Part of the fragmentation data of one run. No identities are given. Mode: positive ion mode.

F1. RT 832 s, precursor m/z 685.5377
mz,Height
685.5401,100
683.5307,14
683.4128,3
682.6307,5
682.5521,4
489.4019,2
475.3224,3
455.3199,2
299.2548,3
282.2795,3
263.1651,3
150.9603,2
101.0695,23
83.0818,3

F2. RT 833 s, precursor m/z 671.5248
mz,Height
671.5248,100
669.5054,78
669.4395,6
668.5505,5
668.4769,5
631.4600,4
624.4710,4
491.7686,4
361.2300,7
339.2918,4
294.3016,4
255.7958,4
252.9498,4
87.0435,4

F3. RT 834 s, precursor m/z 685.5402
mz,Height
685.5400,100
683.5477,7
683.4700,2
682.5612,4
642.4511,3
585.4456,3
560.5116,2
551.1190,2
523.3279,3
498.4458,3
263.1641,2
247.1828,3
201.1671,2
101.0721,7

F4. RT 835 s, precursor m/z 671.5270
mz,Height
671.5204,100
669.5092,58
669.4271,8
668.5156,6
653.5673,4
632.4579,6
631.4591,5
601.4718,4
387.2456,4
365.2630,4
361.2353,7
359.2220,4
186.1512,6
154.0555,4

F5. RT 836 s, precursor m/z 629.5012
mz,Height
627.4958,66
626.4955,12
562.5118,12
561.5065,50
560.5012,100
517.4194,6
323.2496,6
263.2603,7
251.1663,6
217.1951,5
193.1595,6
179.1006,6
125.0924,10
123.1147,5

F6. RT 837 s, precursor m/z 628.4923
mz,Height
628.4990,43
626.5544,13
626.5077,13
626.3804,11
625.5522,9
625.4753,10
625.3888,33
562.5048,10
561.5029,22
560.5011,100
324.1978,16
307.2628,11
267.1445,8
253.1300,8

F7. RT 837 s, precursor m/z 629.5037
mz,Height
629.5123,95
627.4965,72
626.5495,13
626.4863,9
561.5040,64
560.5006,100
560.4376,9
335.2354,6
324.2049,14
316.9914,7
307.2616,6
254.7399,6
207.1346,6
187.1420,6

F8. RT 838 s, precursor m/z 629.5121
mz,Height
629.5096,100
627.4976,73
626.4816,8
615.5369,8
569.4960,5
562.5016,7
561.5041,24
560.4999,81
425.3457,6
324.2065,13
307.2661,5
264.2755,6
205.1578,5
147.1249,5

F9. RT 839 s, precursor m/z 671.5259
mz,Height
671.5247,100
669.5067,70
669.4232,16
668.5117,6
667.5480,7
575.4528,4
539.3596,5
479.9131,4
318.2860,5
275.9824,4
275.1247,5
272.1053,5
175.1080,4
101.0727,5

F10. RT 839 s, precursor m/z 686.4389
mz,Height
686.4415,100
684.5160,18
683.5678,24
683.5181,15
560.4935,7
549.4979,9
445.3752,6
347.2605,7
338.3528,8
313.2742,10
264.8001,7
250.2501,6
101.0704,16
81.0345,8

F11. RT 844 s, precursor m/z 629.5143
mz,Height
629.5131,76
627.5010,100
627.3882,5
626.4632,7
626.3849,7
613.5154,9
560.4976,16
517.4305,9
324.2159,6
319.2276,6
307.2638,8
301.2107,6
291.1998,10
173.1191,6

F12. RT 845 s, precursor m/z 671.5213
mz,Height
671.5240,100
669.5052,48
669.4093,6
667.7949,8
635.5048,7
633.4670,6
628.4550,5
627.4275,11
611.4641,5
362.2431,4
263.1610,5
164.0044,5
147.0416,4
137.1371,7

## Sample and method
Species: Mus musculus
MS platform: maXis
Preparation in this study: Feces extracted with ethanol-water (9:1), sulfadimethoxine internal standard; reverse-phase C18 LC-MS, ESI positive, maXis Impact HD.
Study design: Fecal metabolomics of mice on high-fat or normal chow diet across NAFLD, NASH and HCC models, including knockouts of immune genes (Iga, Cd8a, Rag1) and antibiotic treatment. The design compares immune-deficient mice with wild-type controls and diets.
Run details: genotype: Iga knockout; strain: C57Bl/6; health: obese no IgA; method: reverse phase C18, ESI positive, maXis Impact HD; extract: ethanol-water (9:1); antibiotics: none; time: 6 months; material: feces; treatment: high-fat diet
Data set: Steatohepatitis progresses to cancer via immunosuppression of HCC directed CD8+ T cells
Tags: Steatohepatitis, cancer, immunosuppression, NASH, NAFLD, HCC
